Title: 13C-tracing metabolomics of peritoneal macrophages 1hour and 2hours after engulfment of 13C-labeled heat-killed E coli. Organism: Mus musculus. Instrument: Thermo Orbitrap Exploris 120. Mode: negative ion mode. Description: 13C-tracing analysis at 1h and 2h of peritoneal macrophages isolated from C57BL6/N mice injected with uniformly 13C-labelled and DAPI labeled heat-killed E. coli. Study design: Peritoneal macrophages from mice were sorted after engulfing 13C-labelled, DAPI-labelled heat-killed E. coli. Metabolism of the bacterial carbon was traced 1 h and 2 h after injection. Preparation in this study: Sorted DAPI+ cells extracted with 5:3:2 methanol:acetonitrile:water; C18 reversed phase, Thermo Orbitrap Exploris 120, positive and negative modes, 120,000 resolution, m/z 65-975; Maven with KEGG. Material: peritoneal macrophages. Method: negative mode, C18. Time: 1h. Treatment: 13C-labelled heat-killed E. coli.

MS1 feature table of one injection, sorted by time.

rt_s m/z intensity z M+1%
135 429.244 2.9e5 - -
135 197.155 2.7e5 - -
135 160.936 2.4e5 - -
135 421.299 1.7e5 - -
135 417.172 5.2e5 - -
135 221.155 4.0e5 - -
135 375.314 3.8e5 - -
135 341.270 3.5e5 - -
135 763.532 2.5e5 - -
135 831.461 2.0e5 - -
135 737.537 2.0e5 - -
135 380.247 1.6e5 - -
135 456.271 1.1e5 - -
135 248.973 1.1e5 - -
135 790.552 5.6e5 - -
135 580.360 5.0e5 - -
135 797.549 2.2e5 - -
135 686.469 1.6e5 - -
135 641.572 1.6e5 - -
135 809.516 1.4e5 - -
136 166.994 3.4e5 - -
136 958.517 1.6e5 - -
136 472.258 1.5e5 - -
136 91.317 1.3e5 - -
136 408.269 5.6e5 - -
136 474.388 5.6e5 - -
136 445.247 5.1e5 - -
136 677.449 3.8e5 1 64
136 539.326 3.6e5 - -
136 435.164 3.0e5 - -
136 613.032 2.3e5 - -
136 257.212 1.9e5 - -
136 281.249 1.6e5 - -
136 463.274 1.6e5 - -
136 115.040 1.3e5 - -
136 817.503 4.9e5 - -
136 536.406 3.3e5 - -
136 422.151 3.2e5 - -
136 68.996 2.3e5 - -
136 395.239 2.3e5 - -
136 734.498 2.2e5 - -
136 419.169 2.1e5 - -
136 586.531 2.0e5 - -
136 746.562 1.7e5 - -
136 140.986 1.5e5 - -
137 763.511 4.3e5 - -
137 738.508 2.7e5 - -
137 785.516 2.2e5 - -
137 423.112 6.4e5 1 30
137 411.234 6.0e5 - -
137 491.359 4.3e5 - -
137 471.263 4.2e5 - -
137 455.277 3.2e5 - -
137 415.211 3.2e5 - -
137 369.268 3.2e5 - -
137 481.302 3.0e5 - -
137 846.619 1.8e5 - -
137 97.579 1.4e5 - -
137 841.574 1.1e5 - -
137 426.188 5.7e5 - -
137 433.167 5.0e5 1 24
137 867.518 4.2e5 - -
137 365.249 3.3e5 - -
137 619.480 3.2e5 - -
137 592.364 3.1e5 - -
137 779.517 3.0e5 - -
137 409.262 2.5e5 - -
137 759.501 2.5e5 - -
137 285.244 2.3e5 - -
137 749.589 2.0e5 - -
137 612.332 1.4e5 - -
137 779.569 1.4e5 - -
137 437.128 5.3e5 - -
137 469.293 5.0e5 - -
137 772.529 2.1e5 - -
137 298.156 1.3e5 - -
138 447.235 6.0e5 - -
138 365.249 3.5e5 - -
138 618.483 3.1e5 - -
138 447.244 2.6e5 - -
138 832.606 1.9e5 - -
138 864.575 1.9e5 - -
138 527.199 1.8e5 - -
138 876.506 1.8e5 - -
138 415.081 1.7e5 - -
138 475.382 1.5e5 - -
138 87.617 1.3e5 - -
138 412.173 5.6e5 - -
138 199.170 4.9e5 - -
138 762.529 4.8e5 - -
138 399.252 4.5e5 - -
138 702.597 4.4e5 - -
138 513.238 3.2e5 - -
138 845.611 3.1e5 - -
138 413.083 2.9e5 - -
138 817.579 2.5e5 - -
138 886.553 2.5e5 - -
138 761.581 2.2e5 - -
138 160.038 2.0e5 - -
138 612.386 1.9e5 - -
138 404.140 1.7e5 - -
138 711.478 1.6e5 - -
138 504.211 1.5e5 - -
138 420.154 3.3e5 1 40
138 283.228 2.0e5 - -
138 461.349 1.8e5 - -
138 112.999 1.1e5 - -
138 842.980 2.7e5 - -
138 452.278 2.3e5 - -
138 110.976 2.2e5 - -
138 687.476 1.5e5 - -
139 423.074 5.1e5 - -
139 747.517 3.1e5 - -
139 425.071 2.6e5 - -
139 382.263 2.1e5 - -
139 91.317 1.8e5 - -
139 433.336 1.2e5 - -
139 604.959 4.9e5 - -
139 606.956 4.2e5 - -
139 813.547 4.2e5 - -
139 814.560 3.7e5 - -
139 698.470 2.6e5 - -
139 93.824 2.4e5 - -
139 470.286 2.2e5 - -
139 699.980 2.1e5 - -
139 389.254 1.6e5 - -
139 255.088 1.4e5 - -
139 773.533 1.3e5 - -
139 129.056 1.2e5 - -
139 413.231 3.2e5 - -
139 701.539 2.7e5 - -
139 89.024 2.1e5 - -
139 88.004 1.7e5 - -
139 493.170 1.6e5 - -
139 130.957 1.3e5 - -
139 759.617 1.2e5 - -
139 566.247 1.2e5 - -
140 128.010 5.5e5 - -
140 135.945 5.4e5 - -
140 723.498 1.6e5 - -
140 499.250 1.6e5 - -
140 739.512 1.6e5 - -
140 866.591 1.2e5 - -
140 869.533 3.4e5 1 82
140 613.560 3.0e5 - -
140 596.348 1.9e5 - -
140 586.532 1.9e5 - -
140 348.266 1.9e5 - -
140 528.255 1.7e5 - -
140 698.973 1.6e5 - -
140 699.497 1.1e5 - -
140 523.217 4.2e5 - -
140 611.329 3.5e5 - -
140 840.568 2.7e5 - -
140 187.098 2.5e5 - -
140 674.467 2.0e5 - -
140 545.238 1.6e5 - -
140 354.204 1.4e5 - -
140 116.972 1.2e5 - -
140 165.019 4.0e5 - -
140 779.570 2.7e5 - -
140 712.989 2.5e5 - -
140 788.524 2.4e5 - -
140 135.971 1.8e5 - -
140 389.345 1.3e5 - -
140 523.341 1.1e5 - -
141 375.309 4.9e5 - -
141 171.103 2.2e5 - -
141 907.534 1.9e5 - -
141 160.937 1.4e5 - -
141 648.308 1.2e5 - -
141 527.253 3.5e5 - -
141 822.578 2.6e5 - -
141 93.824 2.2e5 - -
141 654.980 1.4e5 - -
141 121.016 1.4e5 - -
141 136.899 1.2e5 - -
141 240.077 8.5e4 - -
141 311.259 1.7e5 - -
141 202.076 1.3e5 - -
141 724.520 1.3e5 - -
141 673.463 3.4e5 2 95
141 729.563 1.9e5 - -
141 134.865 1.7e5 - -
141 351.196 1.3e5 - -
142 819.518 6.4e5 1 75
142 291.200 3.6e5 - -
142 134.897 2.8e5 - -
142 281.249 1.5e5 - -
142 345.168 6.0e5 - -
142 344.170 5.8e5 - -
142 343.177 4.4e5 - -
142 383.257 4.0e5 - -
142 369.267 3.9e5 - -
142 734.498 2.3e5 - -
142 250.145 2.2e5 - -
142 653.358 2.0e5 - -
142 448.239 1.8e5 - -
142 770.530 1.8e5 - -
142 298.156 1.7e5 - -
142 72.993 1.6e5 - -
142 375.277 4.0e5 - -
142 408.269 3.6e5 - -
142 641.572 2.4e5 - -
142 343.995 2.4e5 - -
142 468.234 1.5e5 - -
142 561.438 1.2e5 - -
142 751.587 1.1e5 - -
142 200.174 4.6e5 - -
142 389.336 2.3e5 - -
142 309.174 2.2e5 - -
142 685.463 2.1e5 - -
142 649.303 1.9e5 - -
142 845.533 1.8e5 - -
142 785.671 9.5e4 - -
143 312.172 4.8e5 - -
143 213.186 4.5e5 - -
143 426.188 3.7e5 - -
143 607.443 3.5e5 - -
143 335.236 2.6e5 - -
143 347.094 2.0e5 - -
143 65.015 1.9e5 - -
143 711.477 1.7e5 2 109
143 849.644 1.3e5 - -
143 365.250 5.5e5 - -
143 375.278 4.3e5 - -
143 543.482 3.4e5 - -
143 673.563 3.2e5 - -
143 509.337 2.7e5 - -
143 686.973 2.2e5 - -
143 330.292 2.2e5 - -
143 443.222 2.1e5 - -
143 185.075 2.0e5 - -
143 93.824 2.0e5 - -
143 393.313 1.9e5 - -
143 88.004 1.9e5 - -
143 674.467 1.6e5 - -
143 601.523 1.5e5 - -
143 157.123 1.3e5 - -
143 472.258 1.3e5 - -
143 135.042 1.3e5 - -
143 147.019 1.2e5 - -
143 666.319 1.1e5 - -
143 503.209 5.8e5 - -
143 796.546 4.7e5 - -
143 505.206 3.8e5 - -
143 699.478 2.7e5 - -
143 98.171 2.2e5 - -
143 655.456 2.0e5 - -
143 266.151 1.9e5 - -
143 746.561 1.6e5 - -
143 482.334 1.6e5 - -
143 822.580 1.4e5 - -
144 369.268 6.3e5 - -
144 277.184 5.7e5 1 19
144 185.028 4.4e5 - -
144 459.255 3.3e5 - -
144 526.203 3.3e5 - -
144 293.180 2.4e5 - -
144 345.174 2.2e5 - -
144 371.317 1.9e5 - -
144 507.191 1.8e5 - -
144 404.328 1.8e5 - -
144 471.274 1.8e5 - -
144 313.165 1.6e5 - -
144 365.239 1.5e5 - -
144 392.292 1.3e5 - -
144 297.244 6.4e5 1 24
144 537.383 3.6e5 - -
144 493.188 2.7e5 - -
144 307.205 2.4e5 - -
144 402.144 2.4e5 - -
144 519.258 2.0e5 - -
144 180.034 2.0e5 - -
144 338.237 1.2e5 - -
144 337.143 3.6e5 - -
144 402.142 3.1e5 - -
144 522.221 2.4e5 - -
144 91.317 2.4e5 - -
144 909.550 2.0e5 1 65
144 380.247 1.7e5 - -
144 769.535 1.6e5 - -
144 97.328 3.8e5 - -
144 436.283 3.7e5 - -
144 534.354 3.6e5 - -
144 795.518 2.8e5 - -
144 381.241 2.7e5 - -
145 93.021 2.7e5 - -
145 455.277 2.6e5 - -
145 627.538 1.9e5 - -
145 417.208 1.5e5 - -
145 369.241 1.4e5 - -
145 372.294 1.3e5 - -
145 732.439 1.3e5 - -
145 94.981 2.1e5 - -
145 504.211 2.0e5 - -
145 492.193 2.0e5 - -
145 872.695 1.8e5 - -
145 160.937 1.7e5 - -
145 822.558 1.2e5 - -
145 332.174 1.1e5 - -
145 688.492 2.0e5 - -
145 821.534 1.4e5 - -
145 369.301 4.1e5 - -
145 447.064 3.4e5 - -
145 483.041 3.1e5 - -
145 366.218 3.0e5 - -
145 87.009 2.9e5 - -
145 700.484 1.4e5 - -
145 351.231 1.3e5 - -
145 595.373 1.1e5 - -
145 125.900 1.1e5 - -
146 485.037 2.1e5 - -
146 160.911 1.3e5 - -
146 157.863 1.0e5 - -
146 225.186 3.5e5 - -
146 612.386 2.0e5 - -
146 160.937 1.9e5 - -
146 629.497 1.8e5 - -
146 770.530 1.5e5 - -
146 411.288 1.4e5 - -
146 299.202 3.5e5 - -
146 555.481 2.7e5 - -
146 686.470 2.2e5 - -
146 603.352 1.7e5 - -
146 723.497 1.6e5 - -
146 667.314 1.6e5 - -
146 614.563 1.2e5 - -
146 586.532 1.2e5 - -
147 445.247 6.3e5 - -
147 251.096 3.0e5 - -
147 417.208 1.4e5 - -
147 149.994 1.3e5 - -
147 759.502 9.9e4 - -
147 132.868 2.6e5 - -
147 101.024 2.0e5 - -
147 831.961 1.2e5 - -
147 402.145 2.6e5 - -
147 178.067 2.0e5 - -
147 771.518 1.9e5 - -
147 382.263 1.8e5 - -
147 772.527 1.7e5 - -
147 698.973 1.4e5 - -
147 248.973 1.4e5 - -
147 505.375 1.3e5 - -
147 80.917 6.2e5 - -
147 843.539 2.9e5 - -
147 602.357 1.8e5 - -
147 93.824 1.4e5 - -
147 338.237 1.4e5 - -
147 448.187 1.3e5 - -
147 313.239 9.8e4 - -
148 871.534 3.1e5 - -
148 845.634 2.1e5 - -
148 586.362 2.0e5 - -
148 592.364 1.6e5 - -
148 284.268 1.4e5 - -
148 134.897 3.6e5 - -
148 134.865 1.1e5 - -
148 84.009 5.3e5 - -
148 711.981 1.4e5 - -
148 202.970 1.3e5 - -
148 849.644 1.2e5 - -
148 674.467 1.2e5 - -
148 337.234 6.4e5 - -
148 367.246 5.9e5 - -
148 491.191 5.8e5 - -
148 509.337 3.3e5 - -
148 623.215 2.2e5 - -
148 443.222 2.2e5 - -
148 65.014 2.1e5 - -
148 732.439 2.1e5 - -
148 482.334 1.6e5 - -
148 140.986 1.6e5 - -
148 647.466 1.3e5 - -
148 331.284 1.2e5 - -
148 857.675 1.2e5 - -
148 479.118 9.8e4 - -
149 395.293 3.5e5 - -
149 375.312 2.4e5 - -
149 641.573 2.2e5 - -
149 179.910 1.8e5 - -
149 612.331 1.6e5 - -
149 586.531 1.6e5 - -
149 701.513 1.6e5 - -
149 712.989 1.5e5 - -
149 517.261 4.0e5 - -
149 91.317 2.8e5 - -
149 236.096 2.8e5 - -
149 509.386 2.6e5 - -
149 746.562 2.5e5 - -
149 698.471 2.1e5 - -
149 876.506 1.7e5 - -
149 780.571 1.7e5 - -
149 864.532 1.6e5 - -
149 666.317 1.5e5 - -
149 365.241 1.4e5 - -
149 656.458 1.4e5 - -
149 545.209 1.4e5 - -
149 564.344 1.4e5 - -
